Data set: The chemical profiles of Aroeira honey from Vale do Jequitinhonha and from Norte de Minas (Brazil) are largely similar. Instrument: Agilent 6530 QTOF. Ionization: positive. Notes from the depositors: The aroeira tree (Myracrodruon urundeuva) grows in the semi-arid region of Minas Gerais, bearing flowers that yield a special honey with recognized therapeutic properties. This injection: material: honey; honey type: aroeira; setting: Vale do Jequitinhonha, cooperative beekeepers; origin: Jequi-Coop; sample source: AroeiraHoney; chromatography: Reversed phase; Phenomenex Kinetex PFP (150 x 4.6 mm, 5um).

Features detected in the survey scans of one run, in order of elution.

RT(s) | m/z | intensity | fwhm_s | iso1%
680 | 158.150 | 3.1e3 | 39 | -
680 | 211.128 | 2.3e3 | 4 | -
680 | 235.095 | 2.0e3 | 5 | -
680 | 200.101 | 1.5e3 | 5 | -
680 | 308.089 | 1.4e3 | 4 | -
680 | 186.145 | 1.4e3 | 7 | -
680 | 373.175 | 1.2e3 | 9 | -
681 | 267.114 | 4.2e3 | 8 | -
681 | 273.096 | 2.0e3 | 4 | -
681 | 227.122 | 1.8e3 | 8 | -
681 | 308.082 | 1.4e3 | 6 | -
681 | 346.154 | 1.4e3 | 5 | -
681 | 158.993 | 1.2e3 | 4 | -
681 | 417.140 | 1.7e3 | 4 | -
681 | 141.087 | 1.6e3 | 6 | -
681 | 299.104 | 1.5e3 | 8 | -
681 | 344.139 | 1.3e3 | 4 | -
682 | 153.124 | 2.5e3 | 8 | -
682 | 271.148 | 2.4e3 | 5 | -
682 | 445.791 | 2.2e3 | 15 | -
682 | 149.091 | 1.2e3 | 11 | -
683 | 347.080 | 4.8e3 | 17 | -
683 | 129.098 | 2.0e3 | 7 | -
683 | 370.167 | 1.6e3 | 3 | -
683 | 150.122 | 1.5e3 | 11 | -
683 | 198.122 | 1.5e3 | 10 | -
683 | 126.963 | 1.3e3 | 13 | -
683 | 215.120 | 1.2e3 | 3 | -
683 | 300.081 | 1.2e3 | 5 | -
683 | 144.076 | 1.1e3 | 6 | -
683 | 362.189 | 2.9e3 | 3 | -
683 | 289.123 | 1.5e3 | 6 | -
683 | 348.121 | 1.4e3 | 14 | -
683 | 287.144 | 1.4e3 | 5 | -
683 | 417.201 | 1.2e3 | 12 | -
684 | 483.165 | 2.1e3 | 4 | -
684 | 701.393 | 1.8e3 | 3 | -
684 | 239.081 | 1.4e3 | 5 | -
684 | 317.112 | 1.3e3 | 17 | -
684 | 137.959 | 1.3e3 | 4 | -
684 | 123.037 | 1.2e3 | 4 | -
684 | 367.062 | 4.3e3 | 9 | 30
684 | 367.137 | 3.0e3 | 3 | -
684 | 329.162 | 2.7e3 | 4 | 30
684 | 185.110 | 2.1e3 | 5 | -
684 | 211.057 | 1.8e3 | 4 | -
684 | 343.135 | 1.6e3 | 2 | -
684 | 320.111 | 1.3e3 | 5 | -
684 | 151.108 | 1.2e3 | 5 | -
684 | 441.800 | 1.2e3 | 19 | -
684 | 369.160 | 1.2e3 | 5 | -
684 | 277.094 | 1.1e3 | 4 | -
685 | 414.266 | 3.0e3 | 12 | -
685 | 420.197 | 2.0e3 | 7 | -
685 | 240.987 | 1.6e3 | 3 | -
685 | 457.184 | 1.4e3 | 7 | -
685 | 233.066 | 1.4e3 | 2 | -
685 | 244.935 | 1.4e3 | 3 | -
685 | 441.293 | 1.4e3 | 10 | -
685 | 311.138 | 1.3e3 | 5 | -
685 | 127.974 | 1.3e3 | 3 | -
685 | 390.118 | 1.3e3 | 6 | -
685 | 167.030 | 1.1e3 | 6 | -
685 | 353.300 | 1.1e3 | 11 | -
685 | 188.063 | 1.1e3 | 4 | -
685 | 377.081 | 5.3e3 | 3 | -
685 | 351.089 | 4.9e3 | 4 | 32
685 | 210.962 | 4.5e3 | 4 | -
685 | 108.051 | 4.2e3 | 4 | -
685 | 575.087 | 4.2e3 | 3 | 26
685 | 264.049 | 3.3e3 | 4 | -
685 | 597.306 | 3.2e3 | 5 | -
685 | 252.020 | 3.1e3 | 3 | -
685 | 375.068 | 2.9e3 | 3 | -
685 | 177.987 | 2.7e3 | 3 | -
685 | 221.059 | 2.6e3 | 3 | -
685 | 365.101 | 2.3e3 | 5 | -
685 | 195.997 | 1.3e3 | 4 | -
685 | 161.022 | 1.2e3 | 3 | -
685 | 313.170 | 1.2e3 | 7 | -
685 | 391.132 | 1.1e3 | 2 | -
685 | 133.096 | 1.1e3 | 4 | -
686 | 248.072 | 4.9e3 | 3 | -
686 | 193.011 | 4.9e3 | 3 | -
686 | 220.020 | 4.8e3 | 3 | -
686 | 178.993 | 3.7e3 | 3 | -
686 | 521.162 | 3.4e3 | 3 | 34
686 | 423.072 | 2.9e3 | 3 | -
686 | 575.159 | 2.6e3 | 3 | -
686 | 455.099 | 2.6e3 | 3 | -
686 | 236.042 | 2.5e3 | 3 | -
686 | 107.043 | 2.4e3 | 3 | -
686 | 369.095 | 2.3e3 | 3 | -
686 | 455.029 | 2.2e3 | 5 | -
686 | 584.159 | 2.0e3 | 3 | -
686 | 398.113 | 2.0e3 | 3 | -
686 | 369.057 | 2.0e3 | 7 | -
686 | 464.100 | 1.9e3 | 2 | -
686 | 358.104 | 1.9e3 | 4 | -
686 | 425.073 | 1.6e3 | 3 | -
686 | 451.015 | 1.6e3 | 5 | -
686 | 178.973 | 1.6e3 | 4 | -
686 | 581.104 | 1.6e3 | 4 | -
686 | 441.050 | 1.6e3 | 2 | -
686 | 287.140 | 1.4e3 | 6 | -
686 | 424.075 | 1.4e3 | 3 | -
686 | 403.116 | 1.3e3 | 5 | -
686 | 287.011 | 1.3e3 | 7 | -
686 | 272.999 | 1.3e3 | 5 | -
686 | 551.140 | 1.3e3 | 3 | -
686 | 543.133 | 1.3e3 | 3 | -
686 | 364.103 | 1.2e3 | 4 | -
686 | 433.111 | 1.2e3 | 5 | -
686 | 344.029 | 1.2e3 | 3 | -
686 | 363.108 | 2.0e3 | 6 | -
686 | 399.076 | 1.4e3 | 4 | -
686 | 180.986 | 1.3e3 | 4 | -
687 | 255.114 | 2.9e3 | 6 | -
687 | 408.155 | 2.5e3 | 2 | -
687 | 223.029 | 1.4e3 | 3 | -
687 | 432.156 | 1.2e3 | 3 | -
687 | 428.105 | 1.1e3 | 3 | -
687 | 235.097 | 3.4e3 | 4 | -
687 | 264.055 | 3.1e3 | 2 | -
687 | 309.121 | 2.4e3 | 6 | -
687 | 367.142 | 2.2e3 | 3 | -
687 | 250.073 | 1.6e3 | 5 | -
687 | 377.179 | 1.4e3 | 8 | -
687 | 379.099 | 1.1e3 | 4 | -
688 | 335.099 | 4.8e3 | 17 | -
688 | 493.226 | 3.8e3 | 4 | 29
688 | 263.090 | 2.3e3 | 5 | -
688 | 295.108 | 1.4e3 | 6 | -
688 | 347.169 | 1.3e3 | 7 | -
688 | 496.209 | 1.1e3 | 4 | -
688 | 350.069 | 4.9e3 | 3 | -
688 | 247.131 | 4.4e3 | 4 | -
688 | 214.036 | 2.6e3 | 4 | -
688 | 174.092 | 2.4e3 | 4 | -
688 | 207.138 | 2.1e3 | 4 | -
688 | 179.143 | 1.4e3 | 4 | -
688 | 503.181 | 1.2e3 | 4 | -
689 | 401.165 | 2.2e3 | 6 | -
689 | 205.082 | 1.7e3 | 3 | -
689 | 263.044 | 1.4e3 | 3 | -
689 | 116.975 | 1.1e3 | 19 | -
689 | 375.137 | 3.0e3 | 5 | -
689 | 225.148 | 2.0e3 | 3 | -
689 | 151.111 | 1.6e3 | 4 | -
689 | 160.076 | 1.2e3 | 5 | -
690 | 120.077 | 1.9e3 | 5 | -
690 | 249.108 | 1.4e3 | 5 | -
690 | 112.956 | 1.4e3 | 13 | -
690 | 143.061 | 1.1e3 | 8 | -
690 | 144.045 | 5.6e3 | 4 | -
690 | 230.013 | 4.6e3 | 5 | -
690 | 273.169 | 2.2e3 | 10 | -
690 | 116.050 | 1.4e3 | 4 | -
690 | 219.984 | 1.3e3 | 3 | -
690 | 235.956 | 1.3e3 | 4 | -
690 | 245.986 | 1.2e3 | 3 | -
691 | 374.151 | 1.5e3 | 6 | -
691 | 270.088 | 2.9e3 | 5 | -
692 | 198.127 | 1.4e3 | 29 | -
692 | 407.190 | 1.4e3 | 5 | -
692 | 133.065 | 1.1e3 | 6 | -
692 | 283.145 | 5.1e3 | 4 | -
692 | 407.197 | 1.7e3 | 5 | -
693 | 349.100 | 4.0e3 | 7 | -
693 | 118.919 | 1.8e3 | 6 | -
693 | 116.932 | 1.2e3 | 5 | -
693 | 172.040 | 1.8e3 | 6 | -
693 | 348.123 | 1.8e3 | 8 | -
693 | 348.082 | 1.5e3 | 27 | -
693 | 477.821 | 1.3e3 | 4 | -
693 | 305.162 | 1.2e3 | 5 | -
693 | 271.092 | 1.2e3 | 5 | -
694 | 384.204 | 4.1e3 | 4 | -
694 | 331.108 | 4.0e3 | 5 | -
694 | 171.149 | 2.8e3 | 5 | -
694 | 108.080 | 2.4e3 | 37 | -
694 | 136.077 | 1.9e3 | 4 | -
694 | 265.102 | 1.8e3 | 10 | -
694 | 172.076 | 1.6e3 | 6 | -
694 | 195.102 | 1.3e3 | 8 | -
694 | 121.029 | 2.4e3 | 6 | -
694 | 163.075 | 2.1e3 | 12 | -
694 | 381.148 | 2.1e3 | 3 | -
694 | 309.125 | 2.0e3 | 6 | -
694 | 297.133 | 1.7e3 | 3 | -
694 | 244.942 | 1.6e3 | 20 | -
694 | 137.965 | 1.3e3 | 13 | -
694 | 225.148 | 1.2e3 | 7 | -
694 | 745.420 | 1.2e3 | 4 | -
694 | 209.114 | 1.2e3 | 8 | -
694 | 392.190 | 1.1e3 | 3 | -
694 | 309.205 | 1.1e3 | 7 | -
695 | 296.131 | 4.3e3 | 5 | -
695 | 377.150 | 3.0e3 | 4 | -
695 | 336.117 | 2.2e3 | 6 | -
